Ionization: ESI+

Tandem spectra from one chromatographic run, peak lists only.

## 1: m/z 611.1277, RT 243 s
No.	m/e	RelativeIntensity
1	609.3213	100
2	608.3274	18
3	591.3672	12
4	591.3146	11
5	574.8587	11
6	564.3613	11
7	509.6727	12
8	453.2557	22
9	447.2318	11
10	434.2174	12
11	409.2740	11
12	345.1639	13
13	325.1611	10
14	309.2035	11
15	309.1651	11
16	308.1156	12
17	301.2018	11
18	268.7047	12
19	267.1589	15
20	263.1252	19
21	249.1513	12
22	241.1296	11
23	221.1379	13
24	217.1306	12
25	207.1337	12
26	205.1525	11
27	199.1193	11
28	177.1076	15
29	171.0971	14
30	168.1092	23
31	161.1077	20
32	155.0863	12
33	133.0868	27
34	124.0801	17
35	123.0669	10
36	102.0651	28

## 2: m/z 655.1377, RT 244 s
No.	m/e	RelativeIntensity
1	653.3784	50
2	653.3241	19
3	653.2870	15
4	653.2389	17
5	652.3788	35
6	651.3710	22
7	648.3857	13
8	571.3207	15
9	481.8950	12
10	476.2651	15
11	463.4756	13
12	391.1611	14
13	390.7305	18
14	389.1833	13
15	351.2113	19
16	286.1845	12
17	270.8386	17
18	265.1604	20
19	254.1427	14
20	253.1585	12
21	243.1544	52
22	235.1003	15
23	225.1548	12
24	221.1383	31
25	199.1264	59
26	181.0522	18
27	177.1108	100
28	168.1076	41
29	166.0915	22
30	155.0989	19
31	149.9671	12
32	139.0636	12
33	133.0850	67
34	124.0799	31
35	102.0658	27
36	89.0574	78

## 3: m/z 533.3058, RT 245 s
No.	m/e	RelativeIntensity
1	533.3082	100
2	531.3082	31
3	531.2462	11
4	517.3143	13
5	517.2753	27
6	515.2677	11
7	491.2903	11
8	481.2439	13
9	475.2697	13
10	419.2339	12
11	419.1988	10
12	370.0820	10
13	359.1886	12
14	327.1896	9
15	279.1527	9
16	275.0592	9
17	273.1459	14
18	251.1249	24
19	249.1434	11
20	246.1455	11
21	246.1152	9
22	241.1361	11
23	221.1397	22
24	210.1174	19
25	207.0968	13
26	177.1126	38
27	168.1048	32
28	161.0910	17
29	157.0760	11
30	146.0941	13
31	133.0880	29
32	131.0688	14
33	124.9909	13
34	102.0677	13
35	89.0574	35
36	80.0529	14

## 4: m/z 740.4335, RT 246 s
No.	m/e	RelativeIntensity
1	740.4347	57
2	738.4189	6
3	738.3780	3
4	738.3392	4
5	737.4271	6
6	737.3705	6
7	622.3209	9
8	519.2696	3
9	455.2079	3
10	437.2393	5
11	435.2682	4
12	431.6961	4
13	411.1622	4
14	395.2026	4
15	391.2550	3
16	389.1960	5
17	385.1906	4
18	367.1784	4
19	359.2173	4
20	351.2190	4
21	349.2106	5
22	347.1794	4
23	344.7380	4
24	337.1899	3
25	333.2092	3
26	329.2589	4
27	253.1158	5
28	252.7703	4
29	245.1368	5
30	243.0988	3
31	215.0637	5
32	213.1173	5
33	185.0912	4
34	184.0730	100
35	177.0519	6
36	169.0859	3

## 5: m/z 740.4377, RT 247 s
No.	m/e	RelativeIntensity
1	740.4312	47
2	738.4343	10
3	737.4404	6
4	737.3937	9
5	722.4168	6
6	704.4205	5
7	619.7175	5
8	527.1432	4
9	525.3171	4
10	479.2318	4
11	471.1951	16
12	455.2166	7
13	435.2643	4
14	431.1226	5
15	400.6581	4
16	399.2047	4
17	398.1744	4
18	393.1956	5
19	369.1910	6
20	367.2182	4
21	365.1933	4
22	353.2093	5
23	331.2082	5
24	327.1931	4
25	306.1379	4
26	295.1555	4
27	255.1442	4
28	231.0304	4
29	186.0796	4
30	185.0783	6
31	184.0726	100
32	177.1120	6
33	173.0928	4
34	153.0920	5
35	132.0876	4
36	89.0626	6

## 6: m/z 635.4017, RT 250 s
No.	m/e	RelativeIntensity
1	633.3527	100
2	633.2806	20
3	633.2367	40
4	632.3046	23
5	632.2618	25
6	598.1816	20
7	577.3653	32
8	575.3104	21
9	533.2976	22
10	519.3269	21
11	475.3019	20
12	468.3383	20
13	436.1607	25
14	431.2342	26
15	428.1470	21
16	349.1830	20
17	322.7090	20
18	313.2091	29
19	305.1310	24
20	293.1111	20
21	291.1578	22
22	289.1487	33
23	277.1455	23
24	234.0961	20
25	229.0925	27
26	228.1283	22
27	227.1267	20
28	222.2060	19
29	209.1243	19
30	184.0758	22
31	177.1092	20
32	167.0737	23
33	153.0906	22
34	138.9196	21
35	137.0981	20
36	89.0618	20

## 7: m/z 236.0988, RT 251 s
No.	m/e	RelativeIntensity
1	236.1001	100
2	231.0716	7
3	229.0775	5
4	228.1251	5
5	227.1248	7
6	227.0617	35
7	223.0626	5
8	222.1010	8
9	210.0563	5
10	209.0499	26
11	207.0616	6
12	196.0957	6
13	191.1463	6
14	189.0880	6
15	189.0473	7
16	185.0004	6
17	171.0331	4
18	168.0058	13
19	157.0154	7
20	154.0452	8
21	153.0214	13
22	151.0043	7
23	147.1154	7
24	147.0808	5
25	138.1157	5
26	127.0770	8
27	125.0987	7
28	124.0753	6
29	123.0727	10
30	118.0096	8
31	117.0885	9
32	113.0592	8
33	97.1134	9
34	93.0659	6
35	81.0660	4

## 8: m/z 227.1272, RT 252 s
No.	m/e	RelativeIntensity
1	227.1255	100
2	221.1173	7
3	214.0795	9
4	209.1576	9
5	196.0845	19
6	194.0771	8
7	191.1373	9
8	188.0995	8
9	181.1020	8
10	174.0739	8
11	172.1048	6
12	171.0981	8
13	169.1289	15
14	160.9935	7
15	153.0940	9
16	145.9352	10
17	145.0940	5
18	139.0113	10
19	129.0646	6
20	127.1063	6
21	125.0957	16
22	121.0765	5
23	119.0850	5
24	109.0999	8
25	99.0442	8
26	97.1044	8
27	88.0103	10

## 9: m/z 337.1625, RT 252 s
No.	m/e	RelativeIntensity
1	337.1622	100
2	335.2147	39
3	335.1810	77
4	330.6577	11
5	321.2908	9
6	318.1692	11
7	301.2107	10
8	296.1425	10
9	287.1220	13
10	281.0420	9
11	280.1807	9
12	267.1435	9
13	265.1315	8
14	253.0806	9
15	249.1909	8
16	238.1310	13
17	234.0792	7
18	224.0856	10
19	221.1212	8
20	219.1107	12
21	212.1003	9
22	211.1491	8
23	211.0966	43
24	206.1347	9
25	206.0624	7
26	200.1501	10
27	181.1233	7
28	177.1329	12
29	165.0890	8
30	157.1043	11
31	155.0729	8
32	149.0555	9
33	139.1158	8
34	122.1008	7
35	89.0574	9
36	85.0624	11

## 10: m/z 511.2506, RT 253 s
No.	m/e	RelativeIntensity
1	511.2501	100
2	509.3042	25
3	509.2445	14
4	508.2888	10
5	493.2649	5
6	493.0774	6
7	490.3127	6
8	477.3200	12
9	457.2840	6
10	455.3527	7
11	441.2354	6
12	392.2785	5
13	365.1962	6
14	309.1710	6
15	293.1738	6
16	251.1802	6
17	237.0568	6
18	231.1472	7
19	210.1550	6
20	209.1286	6
21	205.1235	7
22	189.1323	7
23	183.1017	18
24	177.1276	10
25	163.1112	7
26	161.1264	6
27	161.0947	9
28	155.1060	10
29	154.1182	6
30	153.0904	11
31	149.1049	6
32	125.0937	10
33	121.1002	6
34	105.0724	6
35	95.0887	7
36	83.0882	8

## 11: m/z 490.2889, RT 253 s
No.	m/e	RelativeIntensity
1	488.2716	100
2	487.2566	72
3	471.2658	43
4	453.2531	50
5	433.2799	74
6	433.2353	53
7	431.2439	46
8	430.6986	47
9	420.8924	42
10	349.2069	51
11	333.1599	63
12	307.1830	49
13	301.1608	53
14	292.1514	41
15	291.2356	43
16	286.1495	55
17	277.1327	59
18	255.1120	42
19	245.1380	92
20	235.1539	57
21	233.1189	93
22	227.1298	83
23	221.1378	45
24	216.1127	41
25	209.1169	46
26	197.0499	53
27	185.1177	49
28	181.1202	93
29	175.1263	43
30	161.0986	54
31	137.1013	41
32	133.0657	67
33	124.0814	79
34	121.0670	67
35	103.0731	45
36	89.0583	46

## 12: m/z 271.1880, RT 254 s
No.	m/e	RelativeIntensity
1	271.1889	100
2	269.1328	5
3	252.1933	7
4	252.1707	7
5	249.1231	12
6	236.2103	5
7	226.1192	9
8	220.0810	9
9	217.1880	7
10	207.1702	6
11	193.1138	6
12	190.0478	8
13	187.1151	5
14	175.0364	8
15	172.0805	5
16	165.1244	5
17	163.1485	6
18	159.1159	6
19	155.0684	6
20	145.0472	8
21	143.1134	5
22	139.0065	5
23	135.0768	6
24	123.1101	5
25	123.0824	6
26	121.0634	7
27	120.0854	5
28	95.0884	6
29	81.0612	8

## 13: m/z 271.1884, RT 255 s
No.	m/e	RelativeIntensity
1	271.1869	100
2	269.2471	6
3	269.0924	5
4	263.0778	5
5	262.1144	8
6	255.1864	7
7	253.1843	7
8	253.0141	10
9	252.1624	8
10	251.1595	7
11	229.0725	6
12	213.0835	5
13	203.0340	7
14	198.1864	6
15	193.1977	8
16	191.1752	6
17	175.0190	5
18	171.1357	5
19	169.0889	6
20	156.0103	8
21	155.1132	11
22	153.0681	10
23	139.0080	8
24	130.9978	9
25	128.0615	7
26	111.0756	9
27	107.0849	7
28	99.0863	6
29	91.0182	10

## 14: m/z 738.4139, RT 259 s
No.	m/e	RelativeIntensity
1	738.4197	33
2	736.4402	8
3	736.3879	13
4	735.4245	27
5	735.3855	25
6	734.4272	11
7	733.7764	7
8	702.0804	7
9	697.3077	8
10	694.9094	6
11	678.3767	8
12	623.7626	7
13	595.3086	7
14	573.7067	7
15	556.2120	8
16	531.2461	7
17	515.7703	7
18	509.2646	6
19	483.8150	8
20	475.2690	6
21	453.2553	10
22	433.2505	8
23	417.2671	9
24	413.1680	8
25	403.2744	6
26	359.1914	9
27	341.1571	9
28	327.2033	7
29	317.1606	7
30	249.1434	6
31	225.1512	8
32	185.0793	7
33	184.0738	100
34	164.0974	6
35	141.0191	6
36	125.0030	10

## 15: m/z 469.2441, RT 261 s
No.	m/e	RelativeIntensity
1	469.2416	100
2	467.2617	25
3	467.2216	21
4	459.7750	10
5	449.2804	15
6	413.7352	11
7	410.1880	10
8	409.2693	10
9	405.1815	12
10	388.1755	10
11	351.2125	14
12	351.1544	12
13	325.0669	13
14	317.8244	11
15	290.1586	11
16	267.1697	11
17	252.1266	10
18	249.1429	12
19	235.1383	10
20	227.1465	10
21	216.1398	19
22	215.0958	11
23	209.1142	11
24	199.0636	10
25	185.1188	10
26	171.0902	11
27	159.0959	10
28	151.1111	18
29	143.0837	15
30	137.0978	15
31	135.0795	9
32	133.0948	15
33	111.0783	11
34	102.0685	10
35	95.0493	19
36	91.0531	9

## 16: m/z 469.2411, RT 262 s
No.	m/e	RelativeIntensity
1	469.2410	100
2	467.2280	30
3	466.7648	7
4	466.2487	10
5	462.2749	8
6	454.2557	8
7	453.2453	8
8	452.2841	9
9	449.3298	14
10	444.1627	7
11	433.3064	18
12	391.1677	11
13	383.0879	8
14	357.1211	8
15	355.1798	8
16	345.2340	9
17	345.2080	8
18	317.1077	9
19	275.1333	8
20	258.1808	7
21	251.1254	10
22	233.1176	19
23	227.1299	14
24	225.0993	15
25	210.1100	10
26	206.0954	9
27	201.0885	10
28	181.1210	10
29	175.1080	11
30	172.1028	7
31	159.0792	8
32	157.0197	10
33	151.1098	12
34	143.1123	10
35	123.0501	8
36	118.0813	8

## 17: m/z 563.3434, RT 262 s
No.	m/e	RelativeIntensity
1	563.3508	100
2	561.3405	80
3	561.2940	41
4	560.9918	7
5	560.7070	9
6	560.3398	14
7	560.2579	7
8	551.9633	7
9	547.3589	11
10	545.3436	9
11	528.2966	7
12	503.2989	10
13	475.2687	7
14	455.1418	7
15	449.2866	10
16	447.2635	8
17	438.9359	7
18	407.2050	7
19	377.1627	7
20	361.7421	9
21	359.2483	9
22	346.1946	7
23	339.2102	9
24	307.1474	7
25	293.1735	8
26	232.1364	8
27	221.1473	9
28	219.1720	6
29	204.1093	6
30	183.1071	6
31	167.1091	8
32	151.1163	6
33	149.0947	16
34	141.0902	8
35	125.0958	10
36	80.0540	10

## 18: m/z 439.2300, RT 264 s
No.	m/e	RelativeIntensity
1	439.2297	100
2	437.2584	22
3	437.2178	12
4	436.9137	5
5	436.2778	26
6	425.2512	5
7	419.2340	6
8	387.1993	8
9	378.2447	9
10	349.1588	6
11	327.1981	7
12	288.7199	7
13	276.1615	5
14	273.1224	5
15	272.1461	5
16	272.1072	5
17	267.1182	6
18	251.1272	6
19	249.1497	7
20	239.1444	5
21	238.1343	5
22	235.1211	6
23	227.1850	8
24	227.1038	6
25	221.0529	6
26	211.0975	8
27	209.1619	8
28	203.0660	5
29	191.1133	8
30	183.1018	5
31	169.0171	6
32	163.1139	5
33	135.0772	7
34	115.0741	5
35	109.0630	5
36	83.0458	5

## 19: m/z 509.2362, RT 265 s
No.	m/e	RelativeIntensity
1	507.2942	100
2	507.2583	62
3	506.8056	26
4	506.2813	25
5	489.3658	15
6	471.2827	17
7	462.1417	15
8	455.2561	18
9	453.3573	19
10	435.2690	20
11	433.2508	15
12	351.1922	17
13	347.1836	17
14	330.1000	20
15	301.1855	15
16	295.1269	15
17	285.1619	15
18	267.1490	15
19	251.1646	27
20	235.1313	15
21	229.1924	17
22	219.1367	15
23	207.1023	27
24	187.1433	15
25	184.0866	14
26	183.1181	15
27	173.1217	24
28	158.1187	20
29	151.0663	15
30	145.0936	17
31	143.1101	20
32	133.0851	50
33	125.0912	15
34	99.0451	17
35	97.0639	20
36	95.0824	15

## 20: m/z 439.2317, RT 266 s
No.	m/e	RelativeIntensity
1	439.2283	100
2	437.2749	11
3	437.2071	9
4	437.0344	3
5	436.3213	2
6	436.2693	7
7	425.2498	4
8	423.1189	3
9	421.2611	5
10	419.2493	3
11	393.1836	2
12	359.1659	2
13	355.1748	2
14	353.2533	3
15	321.1644	4
16	316.1101	3
17	305.0999	3
18	294.1141	3
19	268.1539	3
20	267.1121	3
21	251.1240	2
22	225.1911	2
23	224.1079	2
24	223.1284	3
25	195.0978	4
26	191.1449	3
27	189.1142	2
28	184.0735	5
29	178.1024	3
30	177.0872	4
31	162.1049	3
32	155.1062	5
33	125.0943	4
34	110.0545	3
35	107.0499	2
36	97.0596	4

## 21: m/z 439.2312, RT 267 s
No.	m/e	RelativeIntensity
1	439.2304	100
2	437.2506	13
3	437.2144	4
4	436.2727	26
5	425.1653	4
6	424.7358	4
7	423.2693	6
8	403.2814	5
9	337.2048	9
10	323.1209	4
11	322.1312	4
12	316.1599	7
13	303.1106	5
14	297.1644	5
15	296.1006	4
16	293.1405	6
17	289.1025	4
18	253.1638	4
19	236.1813	4
20	229.1412	5
21	227.1463	4
22	219.1289	4
23	215.1360	4
24	207.1439	5
25	207.1099	5
26	198.1269	4
27	198.0898	4
28	181.0519	4
29	171.1020	4
30	168.1412	5
31	157.0832	4
32	149.1338	5
33	143.0912	5
34	137.1035	6
35	133.0652	5
36	109.0686	6

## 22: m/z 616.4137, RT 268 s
No.	m/e	RelativeIntensity
1	614.3128	61
2	614.2639	46
3	613.3223	81
4	613.2502	30
5	561.3488	41
6	558.0020	32
7	540.0134	86
8	539.2965	35
9	477.9865	59
10	475.9526	29
11	455.9792	37
12	413.9805	95
13	413.2136	29
14	409.2149	36
15	393.9730	61
16	352.9422	31
17	331.9547	71
18	329.9661	32
19	311.9432	46
20	289.9462	53
21	287.9491	72
22	274.9308	42
23	269.9396	35
24	267.9455	57
25	252.9425	29
26	247.9336	45
27	246.9233	36
28	245.9365	100
29	229.9245	35
30	227.9270	76
31	227.1264	30
32	225.9311	42
33	133.0880	30
34	115.0745	29
35	97.0624	29
36	89.0607	49

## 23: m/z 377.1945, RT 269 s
No.	m/e	RelativeIntensity
1	377.1958	100
2	375.2538	5
3	375.2129	14
4	375.1759	13
5	369.1440	4
6	361.2528	6
7	359.2151	4
8	358.2063	4
9	325.2548	4
10	313.2006	4
11	305.1483	4
12	280.1583	4
13	259.1375	8
14	253.1248	3
15	249.1309	3
16	249.0841	4
17	217.1516	4
18	211.0923	3
19	209.1160	4
20	201.0469	4
21	199.1474	4
22	197.1183	4
23	189.0874	4
24	185.1490	5
25	183.0996	3
26	173.0947	6
27	161.0960	3
28	160.0948	4
29	153.0882	5
30	145.0995	3
31	135.1164	3
32	123.0799	3
33	119.0770	6
34	107.0675	4
35	85.0615	6
36	83.0416	4

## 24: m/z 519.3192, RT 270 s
No.	m/e	RelativeIntensity
1	517.7863	15
2	517.3143	100
3	517.2740	90
4	513.2695	14
5	505.3085	19
6	501.3033	50
7	501.2545	15
8	493.2372	15
9	373.2295	30
10	373.1959	14
11	370.6819	17
12	361.1990	23
13	359.2067	28
14	355.2126	15
15	342.2041	15
16	331.1803	18
17	329.1801	21
18	327.1752	14
19	319.1568	24
20	305.1503	14
21	292.1948	18
22	287.1229	14
23	233.1148	15
24	231.1232	23
25	218.1136	17
26	217.1488	28
27	203.0638	17
28	195.0982	19
29	175.1132	14
30	174.1199	14
31	171.0984	25
32	139.1112	14
33	127.0736	18
34	125.0956	21
35	103.0697	14
36	89.0574	26

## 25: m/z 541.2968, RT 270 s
No.	m/e	RelativeIntensity
1	541.3024	100
2	539.3300	14
3	539.2797	21
4	539.2324	20
5	538.2706	12
6	525.3134	10
7	523.3558	9
8	520.3423	9
9	507.3733	11
10	410.6511	11
11	409.7512	10
12	395.2066	9
13	381.1870	11
14	352.1585	9
15	347.2617	13
16	329.2050	9
17	309.2030	9
18	305.1732	9
19	275.1996	10
20	262.9478	12
21	259.1853	10
22	250.1594	12
23	232.1375	9
24	191.1411	11
25	183.0968	10
26	171.0808	13
27	161.0968	9
28	153.0859	10
29	143.1132	11
30	141.0920	10
31	135.0825	14
32	128.0605	9
33	125.0937	15
34	115.0743	13
35	97.0991	15
36	87.0606	10

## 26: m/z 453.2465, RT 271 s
No.	m/e	RelativeIntensity
1	453.2456	100
2	451.3672	6
3	451.2688	32
4	451.2234	10
5	450.2835	5
6	439.2267	13
7	437.7400	5
8	437.2200	5
9	421.2805	7
10	366.2308	6
11	327.1888	4
12	309.1733	4
13	307.1556	5
14	294.2052	5
15	291.1671	7
16	275.1592	5
17	267.1638	5
18	244.1574	6
19	237.0767	5
20	233.0574	6
21	231.1407	4
22	227.1306	9
23	210.1190	6
24	210.0213	6
25	199.1056	8
26	189.0882	6
27	184.1047	6
28	183.1068	8
29	174.0939	5
30	173.1351	4
31	171.1062	8
32	170.1239	4
33	145.1031	7
34	141.0956	6
35	125.0956	7
36	109.0723	6

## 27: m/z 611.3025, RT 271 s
No.	m/e	RelativeIntensity
1	611.3036	100
2	609.3174	37
3	608.3859	12
4	608.3450	11
5	607.6777	6
6	593.3245	9
7	579.3466	9
8	467.2531	6
9	465.2691	6
10	451.1926	6
11	435.2082	7
12	427.2315	6
13	423.2054	12
14	421.1966	7
15	409.2203	7
16	407.2008	8
17	397.2155	7
18	394.2120	12
19	366.1979	8
20	346.1641	6
21	313.6747	8
22	284.1759	8
23	262.0564	7
24	239.1317	11
25	227.0538	10
26	217.1223	8
27	211.1040	9
28	197.0810	8
29	189.0903	7
30	181.0857	8
31	179.1049	6
32	161.1293	6
33	133.0851	9
34	125.0938	7
35	109.1037	6
36	89.0585	8

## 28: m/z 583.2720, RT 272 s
No.	m/e	RelativeIntensity
1	583.2744	100
2	581.3298	43
3	580.3514	36
4	580.3132	35
5	567.6278	10
6	566.3234	11
7	563.3791	9
8	464.2744	22
9	441.2469	10
10	430.1891	8
11	423.1895	16
12	409.1823	19
13	407.1405	10
14	401.2102	8
15	363.2079	8
16	358.1425	8
17	290.9262	7
18	267.1157	8
19	253.8102	8
20	253.1462	13
21	245.9391	9
22	227.1317	9
23	207.0970	8
24	179.1134	9
25	175.1142	8
26	173.1230	9
27	171.1035	13
28	165.0898	9
29	161.0831	8
30	155.0948	8
31	149.0965	16
32	134.0896	13
33	133.0852	15
34	127.1085	7
35	127.0796	8
36	125.0943	15

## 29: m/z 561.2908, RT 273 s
No.	m/e	RelativeIntensity
1	559.3253	100
2	559.2430	16
3	557.8339	21
4	554.8283	16
5	546.3624	17
6	545.3488	23
7	545.2941	15
8	543.2816	27
9	527.3408	19
10	525.2810	53
11	523.3621	16
12	507.2999	13
13	503.2875	14
14	447.2768	14
15	405.2407	16
16	401.2156	58
17	387.2004	27
18	374.1892	15
19	373.1808	22
20	339.1846	14
21	333.1917	14
22	247.1408	14
23	233.1756	14
24	227.1284	38
25	221.1505	15
26	213.1106	73
27	199.0964	27
28	195.1103	15
29	189.1159	16
30	175.0824	18
31	157.0878	23
32	139.0764	18
33	133.0914	16
34	125.0951	19
35	123.0293	15
36	89.0561	22

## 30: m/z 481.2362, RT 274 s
No.	m/e	RelativeIntensity
1	479.2985	41
2	479.2603	100
3	478.2790	21
4	478.2356	19
5	465.3390	29
6	465.2645	22
7	462.3232	21
8	462.3024	23
9	461.3185	29
10	461.2928	28
11	443.2860	19
12	429.1600	22
13	421.1538	17
14	386.2064	19
15	323.2045	18
16	295.1839	22
17	275.1612	23
18	242.0879	22
19	237.1839	28
20	233.1495	18
21	227.1047	20
22	206.0908	21
23	205.1596	17
24	203.1438	19
25	184.1283	19
26	181.0069	19
27	179.0342	22
28	177.0927	19
29	173.1345	26
30	157.0961	29
31	141.0868	25
32	125.0948	29
33	125.0605	33
34	123.0415	55
35	119.0861	17
36	89.0567	27

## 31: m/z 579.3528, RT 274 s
No.	m/e	RelativeIntensity
1	579.3486	79
2	577.3361	100
3	577.2505	8
4	576.3311	22
5	572.3405	8
6	570.0252	8
7	543.2773	10
8	522.2026	10
9	465.5166	8
10	465.2559	8
11	463.2687	16
12	463.2317	12
13	435.2476	8
14	406.2996	9
15	395.1698	10
16	391.2220	8
17	363.2093	10
18	349.7039	8
19	307.1459	11
20	305.8481	7
21	275.1518	8
22	271.0804	8
23	254.1449	8
24	227.1257	9
25	217.1526	8
26	206.0941	9
27	199.0985	11
28	193.0929	7
29	186.1097	9
30	173.0986	7
31	163.0989	8
32	151.0611	9
33	133.0818	13
34	97.0627	7
35	89.0612	11
36	87.0622	8

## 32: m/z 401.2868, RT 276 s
No.	m/e	RelativeIntensity
1	401.2881	100
2	399.3168	13
3	393.7104	9
4	390.6978	11
5	384.1786	10
6	382.1198	9
7	375.2112	7
8	363.6554	8
9	363.2139	10
10	361.2315	8
11	361.1943	12
12	356.9966	11
13	343.2178	13
14	334.1537	8
15	322.2081	8
16	288.1131	7
17	269.1502	8
18	268.1098	11
19	253.0791	7
20	252.9321	9
21	241.1393	9
22	237.1034	9
23	219.0305	8
24	213.1463	11
25	205.1235	11
26	197.1169	9
27	195.1390	8
28	177.1363	12
29	168.9862	7
30	155.0550	8
31	151.1100	13
32	142.0936	7
33	136.0506	11
34	132.0755	9
35	125.0953	21
36	117.0581	7

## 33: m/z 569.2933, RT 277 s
No.	m/e	RelativeIntensity
1	569.2945	100
2	567.4631	5
3	567.3144	16
4	566.4557	3
5	566.3695	11
6	566.3340	5
7	565.3738	4
8	553.3085	4
9	536.3049	3
10	517.2995	4
11	433.2240	4
12	415.2328	4
13	409.1827	4
14	395.1987	9
15	381.1804	3
16	359.2086	4
17	355.2170	4
18	293.1235	3
19	277.0133	4
20	259.1197	4
21	251.1221	4
22	235.1316	4
23	227.1379	5
24	223.1350	4
25	195.1366	4
26	187.1103	5
27	183.1022	5
28	153.0890	4
29	145.0983	4
30	143.0851	3
31	125.0947	7
32	124.0792	6
33	123.0790	7
34	99.0399	4
35	95.0468	4
36	89.0565	5

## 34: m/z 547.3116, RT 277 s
No.	m/e	RelativeIntensity
1	545.3965	20
2	545.3436	66
3	545.3101	36
4	545.2626	30
5	530.3044	32
6	529.3043	100
7	527.2780	18
8	512.2902	18
9	511.2707	33
10	445.2593	15
11	415.2312	45
12	403.2193	15
13	401.2154	16
14	387.2277	29
15	387.2045	31
16	373.2258	23
17	369.2232	43
18	360.2063	24
19	359.2056	56
20	355.2166	15
21	341.1958	41
22	295.1923	18
23	245.1365	53
24	231.1246	35
25	227.1286	65
26	217.1120	31
27	213.1140	30
28	199.0994	23
29	189.1128	50
30	177.1127	22
31	171.1023	54
32	165.0864	15
33	161.0939	19
34	125.0953	44
35	125.0606	24
36	89.0568	17

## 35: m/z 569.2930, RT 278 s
No.	m/e	RelativeIntensity
1	569.2942	100
2	567.3656	5
3	567.3135	7
4	567.2582	4
5	566.3704	6
6	566.3250	4
7	566.2464	2
8	535.3262	5
9	519.3217	3
10	470.1590	2
11	407.2197	2
12	404.1794	2
13	395.2061	3
14	382.1820	4
15	381.1892	9
16	359.2110	2
17	299.1341	2
18	286.1909	2
19	249.1751	2
20	227.1264	2
21	225.0966	2
22	209.1396	2
23	209.1192	3
24	197.1143	2
25	195.1068	2
26	189.1307	3
27	184.0883	3
28	177.0841	3
29	175.1052	4
30	173.0895	2
31	167.1124	2
32	143.1126	3
33	133.0886	3
34	125.0764	5
35	109.0635	2
36	101.0603	3

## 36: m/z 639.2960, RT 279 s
No.	m/e	RelativeIntensity
1	639.2976	100
2	637.3870	25
3	637.3248	30
4	636.3873	25
5	635.3491	9
6	605.3287	8
7	580.2288	9
8	564.9902	9
9	529.3142	9
10	495.7099	10
11	474.2458	10
12	470.1602	10
13	468.7434	8
14	451.1901	11
15	435.2329	8
16	426.6780	11
17	419.2495	16
18	387.2295	9
19	375.2083	9
20	362.2261	8
21	335.2097	11
22	312.1795	11
23	298.0628	10
24	296.1660	8
25	273.1157	8
26	260.1371	11
27	241.1522	9
28	226.1471	9
29	195.1035	14
30	189.0923	11
31	179.1031	12
32	177.1079	17
33	161.0934	8
34	133.0831	18
35	89.0586	15
36	87.0368	14

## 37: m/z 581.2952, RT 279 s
No.	m/e	RelativeIntensity
1	581.2925	48
2	579.3468	100
3	579.2567	11
4	578.3556	30
5	545.3865	10
6	531.3738	8
7	525.2784	10
8	522.3170	12
9	450.2344	8
10	447.1709	8
11	437.2483	17
12	421.2540	10
13	410.2286	8
14	405.2181	12
15	393.1995	8
16	391.1855	9
17	385.2524	8
18	375.2417	8
19	363.2068	10
20	335.2143	9
21	294.1914	10
22	282.1264	8
23	265.1466	10
24	253.1037	8
25	245.0694	9
26	240.0608	8
27	227.1272	17
28	224.1428	8
29	193.1234	12
30	184.0725	19
31	167.1054	8
32	147.0793	8
33	143.1013	18
34	133.0905	22
35	123.0809	10
36	81.0280	8

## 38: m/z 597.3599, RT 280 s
No.	m/e	RelativeIntensity
1	597.3596	64
2	595.3430	100
3	595.2772	59
4	594.3708	17
5	594.3365	30
6	579.6990	11
7	577.3360	10
8	559.3318	10
9	559.2385	11
10	537.3318	14
11	470.2529	9
12	443.7434	11
13	421.1963	9
14	409.2757	10
15	384.6501	10
16	383.2168	10
17	359.2544	11
18	321.7157	10
19	317.1757	10
20	305.1662	11
21	295.1835	18
22	262.8179	10
23	250.1729	9
24	247.1338	12
25	241.1129	10
26	239.0899	10
27	199.1066	17
28	183.1053	12
29	177.1127	13
30	167.0990	10
31	165.1245	9
32	159.1180	13
33	139.1084	9
34	136.0818	16
35	133.0812	19
36	89.0600	9

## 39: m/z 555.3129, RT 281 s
No.	m/e	RelativeIntensity
1	555.3156	100
2	553.3069	13
3	553.2719	11
4	552.3184	5
5	536.3229	4
6	521.3331	5
7	473.3021	4
8	409.2382	6
9	396.2068	4
10	395.2009	6
11	393.2265	6
12	369.2349	4
13	368.2112	4
14	349.2261	5
15	326.1624	4
16	277.2102	6
17	267.1605	8
18	266.1479	4
19	248.1480	4
20	245.1366	6
21	237.1458	4
22	227.1223	7
23	221.1543	4
24	208.0705	5
25	207.1441	4
26	197.0797	4
27	184.0744	5
28	183.0984	10
29	163.1064	5
30	147.0435	4
31	139.1468	4
32	123.0789	5
33	121.0988	4
34	101.0563	4
35	99.0427	6
36	89.0596	5

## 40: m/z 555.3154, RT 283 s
No.	m/e	RelativeIntensity
1	555.3165	100
2	553.3369	22
3	553.2599	36
4	552.3468	15
5	541.2996	14
6	539.2923	19
7	523.2947	18
8	521.3615	22
9	519.3341	15
10	505.3471	15
11	499.3149	15
12	385.2311	15
13	371.2120	15
14	367.1836	14
15	359.1711	19
16	345.2261	23
17	277.1785	12
18	253.1537	20
19	230.1443	13
20	207.1037	19
21	189.1120	13
22	173.1185	27
23	167.1068	14
24	159.1169	14
25	155.1085	15
26	153.0899	14
27	151.0878	16
28	141.0525	13
29	139.0695	14
30	137.0554	15
31	133.0846	28
32	102.0651	17
33	99.0768	12
34	99.0410	15
35	97.1008	13
36	89.0606	18
